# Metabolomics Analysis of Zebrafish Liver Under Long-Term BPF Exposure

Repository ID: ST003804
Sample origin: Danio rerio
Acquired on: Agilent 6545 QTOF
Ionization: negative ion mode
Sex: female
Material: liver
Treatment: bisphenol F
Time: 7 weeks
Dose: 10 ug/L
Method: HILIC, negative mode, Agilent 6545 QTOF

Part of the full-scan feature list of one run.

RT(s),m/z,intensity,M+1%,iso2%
14,491.0,3.1e2,-,-
38,240.9,3.0e2,-,-
39,101.0,3.7e2,-,-
41,485.1,3.9e2,-,-
41,171.1,2.7e2,-,-
45,232.9,3.6e2,-,-
49,343.1,3.8e2,-,-
54,495.3,4.1e2,-,-
54,381.2,3.0e2,-,-
56,433.1,3.0e2,-,-
56,388.2,2.9e2,-,-
57,524.3,4.1e2,-,-
57,311.3,3.9e2,-,-
57,481.3,3.7e2,-,-
58,901.5,4.2e2,-,-
58,621.4,4.1e2,-,-
59,297.2,4.2e2,-,-
59,299.3,3.4e2,-,-
59,251.2,3.1e2,-,-
59,239.1,2.7e2,-,-
60,440.2,3.4e2,-,-
61,483.3,3.4e2,-,-
62,750.5,3.9e2,-,-
62,205.2,3.3e2,-,-
63,784.5,3.0e2,-,-
63,742.5,2.8e2,-,-
64,862.5,3.5e2,-,-
68,226.2,4.2e2,-,-
69,362.2,3.1e2,-,-
70,155.1,4.1e2,-,-
72,310.1,2.9e2,-,-
74,381.2,4.1e2,-,-
75,264.1,3.6e2,-,-
80,173.0,3.7e2,-,-
85,485.1,3.4e2,-,-
86,154.9,2.7e2,-,-
89,529.3,2.8e2,-,-
93,92.0,3.8e2,-,-
94,171.1,3.3e2,-,-
95,284.3,3.2e2,-,-
95,426.8,3.2e2,-,-
100,842.5,3.5e2,-,-
102,841.5,3.7e2,-,-
102,792.5,2.6e2,-,-
103,890.5,4.0e2,-,-
103,198.0,3.8e2,-,-
103,788.5,3.3e2,-,-
103,848.6,3.3e2,-,-
103,885.5,3.0e2,-,-
103,881.5,2.8e2,-,-
104,804.6,4.2e2,-,-
104,265.1,4.0e2,-,-
105,834.5,4.0e2,-,-
105,381.2,3.9e2,-,-
107,529.3,3.9e2,-,-
107,966.0,3.7e2,-,-
108,150.0,4.1e2,-,-
109,241.1,4.0e2,-,-
110,171.1,3.3e2,-,-
113,125.9,3.2e2,-,-
114,81.0,3.6e2,-,-
115,89.0,4.0e2,-,-
119,105.9,3.2e2,-,-
120,123.9,4.0e2,-,-
121,408.0,3.5e2,-,-
122,256.2,3.8e2,-,-
124,101.0,3.6e2,-,-
124,485.1,3.3e2,-,-
125,284.3,3.9e2,-,-
125,966.0,3.0e2,-,-
127,171.1,3.1e2,-,-
128,81.0,2.4e2,-,-
129,195.9,2.8e2,-,-
131,267.0,3.5e2,-,-
132,175.0,2.9e2,-,-
133,323.1,3.0e2,-,-
136,256.2,3.6e2,-,-
136,239.1,3.1e2,-,-
138,499.2,2.4e2,-,-
139,232.9,3.9e2,-,-
144,256.2,3.5e2,-,-
144,81.0,3.0e2,-,-
149,966.0,3.2e2,-,-
151,189.0,4.0e2,-,-
152,199.2,2.4e2,-,-
163,85.0,2.9e2,-,-
164,256.2,3.7e2,-,-
166,149.0,3.9e2,-,-
169,312.1,2.9e2,-,-
169,259.1,2.6e2,-,-
170,448.0,3.7e2,-,-
170,81.0,2.4e2,-,-
171,85.0,2.8e2,-,-
174,154.9,3.8e2,-,-
175,173.0,3.3e2,-,-
175,256.2,3.2e2,-,-
177,171.1,3.4e2,-,-
180,212.0,3.5e2,-,-
180,81.0,2.3e2,-,-
182,284.3,2.7e2,-,-
183,256.2,3.5e2,-,-
186,384.0,4.0e2,-,-
186,85.0,3.3e2,-,-
187,101.0,4.2e2,-,-
187,171.1,2.8e2,-,-
188,129.1,3.0e2,-,-
190,180.0,3.6e2,-,-
190,279.0,2.7e2,-,-
191,239.1,2.7e2,-,-
193,208.9,3.4e2,-,-
196,389.1,2.7e2,-,-
197,400.1,3.5e2,-,-
197,187.0,3.0e2,-,-
199,549.1,3.3e2,-,-
200,297.2,3.8e2,-,-
200,281.0,2.8e2,-,-
202,204.0,3.2e2,-,-
205,256.2,2.7e2,-,-
207,159.0,3.5e2,-,-
209,369.1,3.3e2,-,-
219,81.0,4.0e2,-,-
221,93.0,3.4e2,-,-
223,154.9,3.5e2,-,-
224,85.0,4.2e2,-,-
228,258.9,3.0e2,-,-
229,105.9,2.8e2,-,-
230,87.0,4.0e2,-,-
231,215.1,2.9e2,-,-
231,369.1,2.9e2,-,-
231,347.0,4.1e2,-,-
232,71.0,4.2e2,-,-
232,154.9,3.9e2,-,-
234,338.0,3.4e2,-,-
235,85.0,3.9e2,-,-
244,157.1,3.3e2,-,-
249,393.1,3.6e2,-,-
249,125.9,3.2e2,-,-
253,188.1,3.9e2,-,-
254,89.0,2.9e2,-,-
255,101.0,3.2e2,-,-
258,537.7,4.0e2,-,-
264,105.9,2.9e2,-,-
265,256.1,3.9e2,-,-
269,966.0,3.2e2,-,-
271,277.0,3.7e2,-,-
271,336.1,3.1e2,-,-
273,203.0,3.5e2,-,-
273,136.0,3.2e2,-,-
274,99.0,3.7e2,-,-
274,89.0,3.5e2,-,-
275,306.1,3.9e2,-,-
275,174.0,3.4e2,-,-
275,105.9,3.0e2,-,-
276,157.1,3.9e2,-,-
276,184.1,3.8e2,-,-
277,173.0,3.0e2,-,-
279,75.0,3.6e2,-,-
280,169.9,3.5e2,-,-
280,89.0,3.3e2,-,-
281,102.1,3.5e2,-,-
286,81.0,3.4e2,-,-
287,336.9,3.7e2,-,-
287,101.0,3.3e2,-,-
288,187.0,3.8e2,-,-
288,169.1,3.3e2,-,-
289,209.0,3.9e2,-,-
292,115.1,4.2e2,-,-
293,165.0,4.2e2,-,-
293,143.1,3.8e2,-,-
293,288.9,3.7e2,-,-
294,180.0,3.8e2,-,-
294,136.9,3.5e2,-,-
294,330.9,2.9e2,-,-
295,157.1,4.0e2,-,-
296,248.1,4.2e2,-,-
297,111.0,3.5e2,-,-
297,92.9,3.4e2,-,-
297,87.0,3.2e2,-,-
298,143.1,3.8e2,-,-
299,318.1,3.4e2,-,-
299,292.1,2.4e2,-,-
301,163.0,2.9e2,-,-
304,81.0,3.8e2,-,-
306,85.0,3.3e2,-,-
307,157.1,3.4e2,-,-
307,189.0,3.1e2,-,-
308,293.2,3.8e2,-,-
310,336.9,3.6e2,-,-
310,272.9,2.9e2,-,-
312,175.0,4.1e2,-,-
313,173.1,4.0e2,-,-
313,311.1,2.9e2,-,-
316,169.1,3.5e2,-,-
317,140.1,4.0e2,-,-
317,293.2,3.9e2,-,-
317,212.1,3.1e2,-,-
321,85.0,3.4e2,-,-
326,345.1,3.3e2,-,-
327,190.0,3.9e2,-,-
333,413.1,3.6e2,-,-
333,414.1,3.2e2,-,-
336,155.0,4.1e2,-,-
337,87.0,3.7e2,-,-
337,157.1,3.4e2,-,-
338,571.2,3.1e2,-,-
339,95.0,2.9e2,-,-
340,210.0,3.3e2,-,-
342,560.9,3.9e2,-,-
343,173.1,3.6e2,-,-
343,206.0,2.9e2,-,-
346,181.0,3.2e2,-,-
346,390.1,2.3e2,-,-
347,164.0,3.8e2,-,-
347,105.9,3.7e2,-,-
347,120.0,3.5e2,-,-
348,311.2,3.3e2,-,-
349,473.2,3.3e2,-,-
350,141.0,3.6e2,-,-
350,229.0,3.4e2,-,-
350,362.0,3.3e2,-,-
350,117.0,3.1e2,-,-
350,237.1,3.0e2,-,-
351,293.2,3.6e2,-,-
351,220.0,3.5e2,-,-
351,157.1,3.0e2,-,-
352,360.0,4.2e2,-,-
352,111.0,3.8e2,-,-
353,95.0,3.5e2,-,-
354,169.1,3.4e2,-,-
355,345.1,2.7e2,-,-
356,97.0,4.1e2,-,-
364,358.0,4.2e2,-,-
368,374.0,3.9e2,-,-
376,108.0,3.9e2,-,-
377,143.1,3.6e2,-,-
377,157.1,3.1e2,-,-
379,103.0,3.7e2,-,-
379,157.1,3.5e2,-,-
380,263.1,4.2e2,-,-
383,293.2,3.3e2,-,-
390,167.0,3.1e2,-,-
393,121.0,2.8e2,-,-
394,105.9,3.2e2,-,-
394,165.0,2.9e2,-,-
394,560.9,2.8e2,-,-
396,281.1,3.5e2,-,-
396,171.0,3.3e2,-,-
396,143.1,3.1e2,-,-
397,87.0,3.4e2,-,-
397,551.1,3.3e2,-,-
398,101.0,4.0e2,-,-
399,89.0,4.2e2,-,-
400,103.0,3.4e2,-,-
400,175.0,3.2e2,-,-
401,101.1,3.3e2,-,-
403,648.2,3.1e2,-,-
405,635.1,3.9e2,-,-
412,315.1,3.2e2,-,-
413,321.1,3.9e2,-,-
419,157.1,2.8e2,-,-
420,114.0,2.8e2,-,-
421,143.1,3.8e2,-,-
422,123.9,3.9e2,-,-
422,105.9,3.9e2,-,-
422,115.1,3.6e2,-,-
423,427.1,4.1e2,-,-
423,731.3,3.0e2,-,-
427,73.0,2.9e2,-,-
428,96.0,3.8e2,-,-
429,143.1,3.4e2,-,-
429,174.0,3.3e2,-,-
430,193.0,4.2e2,-,-
431,115.1,3.8e2,-,-
431,129.0,3.3e2,-,-
431,177.0,2.7e2,-,-
432,560.9,3.4e2,-,-
434,505.2,3.8e2,-,-
435,173.0,4.1e2,-,-
438,143.1,3.5e2,-,-
440,240.0,3.4e2,-,-
440,281.1,2.9e2,-,-
444,930.2,3.3e2,-,-
451,699.1,4.1e2,-,-
453,221.0,2.9e2,-,-
454,390.9,3.9e2,-,-
455,222.0,3.8e2,-,-
460,157.1,3.5e2,-,-
462,560.9,2.7e2,-,-
462,358.9,2.7e2,-,-
464,763.2,4.0e2,-,-
467,161.0,4.0e2,-,-
472,163.0,4.0e2,-,-
479,85.0,2.8e2,-,-
482,554.1,3.9e2,-,-
489,157.1,3.3e2,-,-
489,143.1,3.0e2,-,-
490,143.9,3.3e2,-,-
492,85.0,3.0e2,-,-
494,115.1,3.8e2,-,-
495,742.1,3.3e2,-,-
507,96.0,4.0e2,-,-
507,157.1,2.9e2,-,-
510,121.0,2.5e2,-,-
511,143.1,3.0e2,-,-
513,77.0,3.9e2,-,-
518,167.0,3.3e2,-,-
527,436.8,3.4e2,-,-
528,123.9,3.6e2,-,-
534,244.9,3.9e2,-,-
534,115.1,3.5e2,-,-
534,140.9,3.4e2,-,-
537,601.0,3.3e2,-,-
552,522.0,3.1e2,-,-
560,81.0,3.6e2,-,-
560,143.1,2.8e2,-,-
562,302.1,3.7e2,-,-
571,81.0,2.9e2,-,-
573,97.0,3.8e2,-,-
573,293.2,3.1e2,-,-
577,87.0,2.4e2,-,-
580,174.0,3.4e2,-,-
585,166.1,2.5e2,-,-
585,560.9,2.5e2,-,-
588,97.0,4.0e2,-,-
603,238.9,4.0e2,-,-
605,560.9,2.9e2,-,-
608,143.1,2.8e2,-,-
617,97.0,3.9e2,-,-
617,174.0,3.2e2,-,-
622,81.0,2.9e2,-,-
622,143.1,2.8e2,-,-
629,232.9,4.0e2,-,-
638,107.9,2.8e2,-,-
642,174.0,3.0e2,-,-
647,143.1,2.9e2,-,-
648,81.0,3.1e2,-,-
649,115.1,3.9e2,-,-
658,107.9,2.9e2,-,-
660,97.0,3.7e2,-,-
661,232.9,3.4e2,-,-
665,560.9,3.0e2,-,-
667,143.1,3.0e2,-,-
668,293.2,4.1e2,-,-
677,107.9,3.3e2,-,-
681,115.1,3.7e2,-,-
691,97.0,3.1e2,-,-
691,560.9,3.0e2,-,-
698,97.0,3.3e2,-,-
701,157.1,3.1e2,-,-
714,81.0,2.8e2,-,-
716,116.9,2.6e2,-,-
717,560.9,3.0e2,-,-
718,115.1,3.7e2,-,-
719,89.0,2.3e2,-,-
732,560.9,2.5e2,-,-
736,81.0,3.2e2,-,-
743,97.0,2.6e2,-,-
745,250.0,2.8e2,-,-
758,143.1,2.8e2,-,-
759,115.1,3.2e2,-,-
762,123.9,3.2e2,-,-
762,250.0,2.5e2,-,-
765,89.0,2.6e2,-,-
788,81.0,3.4e2,-,-
792,339.9,3.0e2,-,-
801,107.9,2.6e2,-,-
807,81.0,2.9e2,-,-
816,293.2,2.8e2,-,-
818,89.0,3.0e2,-,-
832,77.0,3.4e2,-,-
832,133.0,2.9e2,-,-
836,234.9,3.4e2,-,-
853,96.0,3.0e2,-,-
858,81.0,2.8e2,-,-
865,77.0,2.9e2,-,-
866,96.0,3.0e2,-,-
884,293.2,3.2e2,-,-
891,96.0,2.6e2,-,-
898,123.9,2.6e2,-,-
918,81.0,2.9e2,-,-
927,81.0,2.9e2,-,-
940,123.9,3.1e2,-,-
956,96.0,4.2e2,-,-
961,123.9,3.6e2,-,-
961,107.9,3.1e2,-,-
969,196.0,3.6e2,-,-
973,491.0,4.0e2,-,-
973,246.0,3.3e2,-,-
974,103.0,3.0e2,-,-
982,415.0,2.7e2,-,-
983,281.0,3.2e2,-,-
995,103.0,3.6e2,-,-
1005,196.0,3.7e2,-,-
1005,246.0,3.1e2,-,-
1010,491.0,4.0e2,-,-
1011,265.0,2.6e2,-,-
1015,183.0,3.1e2,-,-
1034,495.0,2.8e2,-,-
1042,196.0,3.5e2,-,-
1042,183.0,3.1e2,-,-
